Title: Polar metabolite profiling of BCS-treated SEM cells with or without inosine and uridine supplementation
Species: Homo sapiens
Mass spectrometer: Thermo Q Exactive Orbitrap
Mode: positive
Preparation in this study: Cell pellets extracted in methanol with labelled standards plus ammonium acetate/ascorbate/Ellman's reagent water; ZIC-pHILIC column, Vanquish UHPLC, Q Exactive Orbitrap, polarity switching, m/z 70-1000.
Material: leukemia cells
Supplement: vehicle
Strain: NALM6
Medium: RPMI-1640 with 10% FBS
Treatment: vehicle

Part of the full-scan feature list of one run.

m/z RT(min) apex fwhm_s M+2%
768.588 6.82 1.5e5 73 -
155.045 6.82 1.5e5 39 -
438.158 6.82 1.3e5 6 -
186.149 6.82 8.7e4 9 -
203.103 6.84 6.6e5 21 -
204.087 6.84 3.8e5 36 -
248.076 6.84 2.8e5 36 -
333.060 6.84 1.9e5 31 -
137.035 6.84 1.5e5 19 -
344.994 6.84 1.3e5 14 -
251.076 6.84 1.2e5 15 -
119.034 6.84 1.1e5 10 -
332.075 6.84 9.2e4 16 -
100.076 6.84 9.1e4 9 -
229.957 6.84 8.8e4 6 -
173.021 6.86 4.0e5 14 -
167.045 6.86 2.7e5 22 -
170.118 6.86 2.5e5 100 -
366.139 6.86 2.1e5 63 -
89.035 6.86 2.1e5 28 -
84.509 6.86 2.1e5 35 -
365.107 6.86 1.6e5 37 -
133.032 6.86 1.3e5 19 -
413.022 6.86 1.3e5 125 -
306.129 6.86 1.2e5 16 -
221.065 6.86 1.1e5 16 -
530.051 6.86 9.8e4 8 -
585.081 6.86 9.8e4 7 -
361.208 6.86 9.8e4 16 -
275.073 6.88 6.5e5 46 -
185.056 6.88 5.8e5 20 -
305.001 6.88 4.7e5 15 -
98.984 6.88 2.6e5 16 -
217.071 6.88 2.4e5 51 -
235.092 6.88 2.1e5 20 -
413.061 6.88 1.9e5 12 -
71.939 6.88 1.4e5 84 -
398.129 6.88 1.4e5 52 -
173.044 6.88 1.4e5 27 -
164.995 6.88 1.3e5 9 -
748.614 6.88 1.2e5 63 -
775.602 6.88 1.2e5 68 -
155.034 6.88 1.0e5 14 -
808.583 6.88 1.0e5 10 -
310.310 6.88 9.4e4 22 -
139.075 6.88 9.0e4 9 -
325.092 6.90 3.0e5 17 -
302.052 6.90 2.5e5 16 -
813.683 6.90 2.1e5 68 -
330.047 6.90 2.0e5 19 -
206.066 6.90 1.7e5 29 -
160.060 6.90 1.4e5 15 -
300.994 6.90 1.3e5 12 -
374.155 6.90 1.2e5 13 -
631.067 6.90 1.2e5 7 -
138.079 6.90 1.1e5 10 -
242.175 6.90 1.1e5 26 -
236.076 6.92 4.7e5 16 -
196.073 6.92 4.1e5 26 -
236.150 6.92 3.4e5 22 -
227.183 6.92 3.2e5 75 -
319.022 6.92 2.5e5 19 -
322.008 6.92 1.8e5 15 -
209.154 6.92 1.7e5 78 -
264.107 6.92 1.6e5 23 -
138.055 6.92 1.5e5 61 -
204.070 6.92 1.3e5 12 -
84.620 6.92 9.6e4 56 -
249.060 6.93 7.5e5 15 -
210.061 6.93 6.7e5 31 -
231.050 6.93 6.5e5 16 -
146.045 6.93 4.8e5 32 -
297.097 6.93 3.3e5 15 -
123.084 6.93 3.1e5 20 -
188.092 6.93 2.8e5 34 -
218.066 6.93 2.7e5 26 -
201.039 6.93 2.4e5 21 -
322.106 6.93 2.4e5 16 -
213.016 6.93 2.2e5 17 -
219.057 6.93 2.1e5 26 -
104.034 6.93 1.9e5 13 -
190.071 6.93 1.9e5 31 -
270.118 6.93 1.9e5 46 -
193.159 6.93 1.8e5 79 -
207.061 6.93 1.4e5 14 -
441.057 6.93 1.3e5 14 -
328.104 6.93 1.3e5 12 -
716.557 6.93 1.2e5 14 -
281.067 6.93 1.2e5 12 -
205.097 6.93 1.2e5 7 -
111.008 6.93 1.2e5 23 -
537.192 6.93 1.1e5 24 -
325.031 6.93 1.1e5 9 -
87.623 6.93 9.2e4 51 -
681.481 6.93 8.1e4 8 -
231.097 6.95 8.2e5 5 -
278.087 6.95 7.3e5 28 -
382.078 6.95 6.7e5 7 -
164.055 6.95 6.4e5 27 -
191.066 6.95 6.3e5 30 -
232.081 6.95 6.0e5 34 -
217.082 6.95 5.1e5 5 -
437.092 6.95 4.5e5 6 -
359.038 6.95 4.4e5 20 -
266.087 6.95 4.2e5 17 -
116.075 6.95 4.1e5 3 -
216.087 6.95 3.8e5 17 -
353.087 6.95 3.6e5 3 -
260.076 6.95 3.5e5 32 -
294.081 6.95 3.5e5 10 -
354.336 6.95 3.4e5 36 -
212.164 6.95 3.4e5 115 -
172.061 6.95 2.8e5 19 -
392.118 6.95 2.7e5 9 -
276.071 6.95 2.4e5 13 -
227.102 6.95 2.1e5 44 -
244.081 6.95 1.9e5 19 -
186.076 6.95 1.8e5 51 -
125.071 6.95 1.7e5 24 -
174.076 6.95 1.7e5 63 -
329.086 6.95 1.6e5 23 -
188.055 6.95 1.5e5 14 -
214.071 6.95 1.5e5 22 -
312.092 6.95 1.4e5 27 -
380.118 6.95 1.4e5 49 -
230.066 6.95 1.4e5 20 -
282.082 6.95 1.4e5 15 -
126.055 6.95 1.4e5 17 -
168.069 6.95 1.3e5 32 -
85.028 6.95 1.3e5 6 -
242.066 6.95 1.2e5 27 -
160.097 6.95 1.2e5 21 -
364.123 6.95 1.1e5 29 -
246.061 6.95 9.4e4 9 -
192.087 6.97 2.8e5 19 -
173.056 6.97 2.8e5 35 -
195.061 6.97 1.5e5 42 -
299.097 6.97 1.3e5 15 -
200.055 6.97 1.3e5 30 -
772.582 6.97 1.2e5 46 -
142.086 6.97 1.1e5 12 -
347.004 6.97 1.1e5 8 -
331.044 6.99 7.9e5 21 -
271.042 6.99 5.3e5 17 -
284.097 6.99 2.8e5 24 -
282.118 6.99 2.7e5 17 -
213.039 6.99 2.1e5 14 -
330.102 7.01 1.5e5 54 -
194.102 7.01 1.2e5 57 -
395.995 7.01 1.1e5 8 -
183.029 7.01 1.1e5 16 -
340.348 7.01 9.8e4 12 -
152.034 7.01 9.6e4 20 -
163.071 7.01 9.6e4 7 -
347.017 7.03 2.3e5 21 -
114.091 7.03 2.2e5 80 -
420.319 7.03 1.3e5 53 -
315.174 7.03 1.1e5 14 -
180.087 7.05 2.3e5 27 -
209.003 7.07 2.4e5 24 -
125.090 7.07 2.1e5 8 -
178.035 7.07 1.2e5 34 -
401.214 7.09 3.0e5 28 -
116.066 7.09 1.2e5 10 -
322.295 7.09 1.0e5 60 -
202.035 7.11 5.2e5 15 -
357.081 7.11 2.9e5 23 -
160.024 7.11 1.5e5 27 -
290.056 7.11 1.3e5 27 -
234.061 7.11 1.3e5 9 -
237.196 7.11 1.1e5 12 -
200.017 7.11 9.9e4 12 -
169.086 7.11 8.1e4 9 -
146.081 7.13 3.4e5 25 -
245.113 7.13 1.5e5 43 -
362.108 7.13 1.1e5 19 -
368.315 7.13 9.8e4 13 -
252.144 7.15 7.5e5 21 -
397.073 7.15 5.3e5 19 -
375.198 7.15 2.9e5 27 -
257.077 7.15 1.2e5 13 -
238.091 7.15 1.2e5 20 -
352.123 7.15 1.0e5 9 -
160.060 7.15 9.2e4 8 -
221.066 7.15 9.2e4 21 -
428.139 7.15 8.5e4 9 -
345.042 7.17 2.3e5 17 -
230.113 7.17 1.8e5 21 -
230.006 7.17 1.6e5 34 -
335.058 7.17 1.4e5 54 -
173.092 7.17 9.6e4 6 -
220.081 7.19 4.8e5 34 -
303.068 7.19 2.8e5 28 -
273.057 7.19 2.8e5 33 -
390.114 7.19 2.2e5 19 -
403.084 7.19 1.8e5 57 -
187.108 7.19 1.5e5 21 -
750.404 7.19 1.4e5 12 -
149.064 7.19 9.0e4 9 -
363.053 7.19 8.9e4 6 -
135.102 7.19 8.0e4 13 -
202.071 7.21 5.8e5 34 -
178.071 7.21 3.8e5 16 -
314.084 7.21 2.6e5 15 -
433.095 7.21 1.7e5 46 -
205.118 7.21 1.5e5 24 -
230.175 7.21 1.3e5 60 -
142.086 7.21 1.1e5 14 -
254.108 7.21 8.8e4 9 -
337.329 7.21 8.1e4 14 -
344.108 7.22 6.8e5 13 -
276.195 7.22 4.6e5 104 -
234.077 7.22 2.7e5 36 -
317.047 7.22 2.1e5 17 -
216.196 7.22 1.1e5 17 -
170.096 7.22 1.0e5 28 -
286.248 7.22 1.0e5 10 -
233.027 7.22 1.0e5 13 -
405.100 7.24 2.0e5 20 -
123.040 7.24 1.6e5 24 -
343.044 7.24 1.3e5 7 -
164.067 7.24 1.1e5 16 -
248.016 7.24 9.4e4 20 -
175.148 7.24 9.2e4 22 -
373.208 7.24 8.8e4 7 -
163.133 7.24 8.7e4 9 -
424.089 7.24 8.6e4 12 -
291.068 7.26 7.8e5 33 -
146.980 7.26 5.0e5 24 -
191.102 7.26 2.1e5 15 -
123.080 7.26 1.3e5 51 -
395.995 7.26 1.3e5 6 -
772.583 7.26 1.2e5 12 -
160.097 7.26 1.0e5 17 -
124.039 7.28 1.4e5 22 -
400.305 7.28 1.2e5 31 -
773.622 7.28 9.7e4 17 -
100.039 7.28 9.5e4 15 -
433.331 7.28 9.1e4 6 -
412.389 7.30 2.3e5 97 -
186.124 7.30 1.6e5 34 -
665.465 7.30 1.4e5 8 -
174.128 7.30 1.1e5 49 -
274.091 7.32 2.7e5 36 -
123.100 7.32 1.9e5 62 -
313.033 7.32 1.2e5 12 -
222.113 7.32 1.1e5 7 -
203.062 7.32 1.0e5 12 -
150.128 7.34 3.4e5 110 -
336.326 7.34 3.3e5 115 -
291.051 7.34 1.7e5 15 -
422.337 7.34 1.6e5 165 -
112.087 7.34 1.3e5 23 -
213.160 7.34 1.1e5 10 -
153.091 7.34 1.1e5 25 -
368.263 7.34 1.0e5 8 -
428.139 7.34 9.2e4 7 -
722.508 7.36 2.3e5 33 -
410.373 7.36 2.2e5 89 -
413.021 7.36 1.6e5 25 -
506.257 7.36 1.4e5 29 -
371.315 7.36 1.2e5 15 -
128.143 7.36 1.1e5 18 -
172.116 7.36 1.1e5 16 -
83.085 7.36 1.0e5 14 -
426.124 7.36 1.0e5 7 -
445.383 7.38 2.2e5 46 -
123.092 7.38 2.0e5 47 -
198.149 7.38 1.9e5 69 -
71.939 7.38 1.6e5 15 -
570.457 7.38 1.1e5 24 -
98.984 7.40 5.6e5 9 -
219.097 7.40 2.9e5 23 -
84.044 7.40 2.3e5 45 -
202.180 7.40 1.6e5 15 -
283.175 7.40 1.3e5 25 -
296.065 7.42 3.5e5 14 -
676.062 7.42 3.3e5 6 -
188.176 7.42 2.2e5 37 -
384.295 7.42 2.0e5 7 -
120.044 7.42 1.8e5 12 -
482.405 7.44 2.4e5 46 -
281.139 7.44 2.3e5 29 -
150.112 7.44 1.9e5 15 -
152.047 7.44 1.8e5 79 -
105.110 7.46 6.9e5 32 -
290.134 7.46 5.5e5 26 -
310.112 7.46 4.7e5 22 -
258.156 7.46 3.5e5 11 -
175.073 7.46 2.7e5 8 -
294.109 7.46 2.4e5 10 -
101.071 7.46 1.1e5 13 -
258.132 7.47 6.7e5 26 -
156.077 7.47 4.3e5 25 -
394.134 7.47 4.2e5 23 -
332.095 7.47 2.3e5 20 -
95.060 7.47 1.6e5 25 -
239.139 7.49 4.0e5 103 -
499.215 7.49 3.8e5 11 -
132.056 7.51 6.7e5 18 -
262.103 7.51 6.4e5 10 -
72.055 7.51 4.7e5 9 -
136.112 7.51 4.4e5 109 -
189.196 7.51 3.4e5 14 -
131.086 7.51 2.7e5 17 -
194.085 7.51 2.7e5 72 -
178.159 7.51 2.4e5 84 -
79.450 7.51 1.9e5 14 -
389.179 7.53 6.9e5 14 -
402.132 7.53 6.0e5 25 -
660.063 7.53 5.9e5 16 -
258.153 7.53 5.8e5 9 -
258.083 7.53 5.8e5 24 -
515.213 7.53 5.2e5 11 -
758.567 7.53 4.4e5 23 -
430.127 7.53 3.6e5 20 -
532.385 7.53 3.6e5 13 -
688.111 7.53 2.3e5 17 -
102.091 7.53 2.1e5 32 -
79.006 7.53 2.1e5 15 -
444.332 7.53 2.1e5 15 -
405.208 7.55 4.2e5 13 -
181.038 7.55 4.1e5 16 -
721.506 7.55 4.0e5 54 -
231.047 7.55 3.8e5 22 -
441.131 7.55 3.6e5 21 -
174.035 7.55 2.6e5 11 -
226.092 7.55 2.4e5 11 -
133.062 7.57 8.1e5 20 -
165.087 7.57 7.0e5 9 -
458.122 7.57 6.7e5 14 -
243.050 7.57 6.4e5 11 -
293.084 7.57 6.2e5 32 -
143.034 7.57 4.6e5 15 -
87.079 7.57 4.6e5 20 -
166.063 7.57 4.3e5 18 -
344.041 7.57 3.7e5 18 -
70.065 7.57 3.4e5 20 -
343.163 7.57 3.2e5 9 -
71.072 7.57 2.8e5 25 -
262.092 7.57 2.3e5 15 -
263.146 7.57 2.3e5 11 -
361.087 7.59 8.3e5 16 -
128.034 7.59 5.5e5 16 -
203.055 7.59 5.4e5 17 -
605.063 7.59 4.6e5 11 -
283.109 7.59 4.5e5 22 -
375.091 7.59 4.1e5 16 -
322.076 7.59 3.9e5 18 -
79.229 7.59 3.6e5 14 -
194.118 7.59 3.4e5 90 -
286.113 7.59 3.2e5 13 -
79.007 7.59 3.0e5 10 -
428.139 7.59 2.9e5 21 -
440.061 7.59 2.8e5 11 -
298.113 7.59 2.5e5 18 -
306.263 7.59 2.3e5 26 -
416.139 7.59 2.3e5 10 -
283.049 7.61 8.5e5 17 -
450.047 7.61 8.4e5 14 -
177.039 7.61 8.3e5 11 -
707.075 7.61 8.1e5 16 -
296.097 7.61 7.5e5 16 -
147.029 7.61 7.2e5 7 -
71.073 7.61 7.1e5 23 -
84.044 7.61 5.6e5 16 -
149.044 7.61 5.0e5 8 -
144.029 7.61 5.0e5 18 -
141.018 7.61 4.5e5 14 -
258.079 7.61 4.4e5 16 -
554.057 7.61 4.4e5 14 -
335.037 7.61 3.7e5 13 -
215.066 7.61 3.7e5 17 -
251.124 7.61 3.6e5 17 -
312.092 7.61 3.0e5 21 -
115.050 7.61 2.9e5 14 -
246.069 7.61 2.5e5 21 -
420.318 7.61 2.4e5 13 -
556.052 7.61 2.3e5 8 -
79.672 7.61 1.8e5 14 -
156.029 7.63 8.4e5 13 -
78.067 7.63 8.1e5 18 -
342.102 7.63 7.4e5 16 -
721.053 7.63 5.5e5 17 -
505.048 7.63 5.4e5 13 -
431.147 7.63 5.2e5 7 -
358.072 7.63 5.1e5 18 -
129.018 7.63 4.9e5 10 -
658.065 7.63 4.8e5 14 -
371.041 7.63 4.7e5 22 -
662.060 7.63 4.6e5 15 -
197.045 7.63 3.8e5 13 -
609.056 7.63 3.1e5 8 -
215.055 7.63 3.0e5 10 -
214.180 7.63 2.8e5 111 -
124.073 7.63 2.7e5 20 -
620.435 7.63 2.7e5 68 -
79.451 7.63 2.7e5 13 -
162.040 7.63 2.4e5 7 -
339.047 7.63 2.3e5 7 -
